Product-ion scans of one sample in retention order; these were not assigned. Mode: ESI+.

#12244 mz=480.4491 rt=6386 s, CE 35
356.958:21 408.098:49 420.919:27 428.805:39 453.283:55 462.414:100 470.781:30 471.888:61

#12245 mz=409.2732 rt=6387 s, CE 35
122.889:71 318.962:86 386.619:100

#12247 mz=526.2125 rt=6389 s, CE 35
242.182:100 272.173:64 479.953:94

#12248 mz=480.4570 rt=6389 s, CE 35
453.238:100 471.231:87

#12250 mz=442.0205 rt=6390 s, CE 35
382.468:67 394.978:94 398.098:74 424.656:100

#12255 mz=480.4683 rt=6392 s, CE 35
448.290:100 457.283:69

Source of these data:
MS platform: LTQ-FT (Thermo Fisher Scientific)
Sample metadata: blank or medium control
Project: LC-MS analysis of parsley
Repository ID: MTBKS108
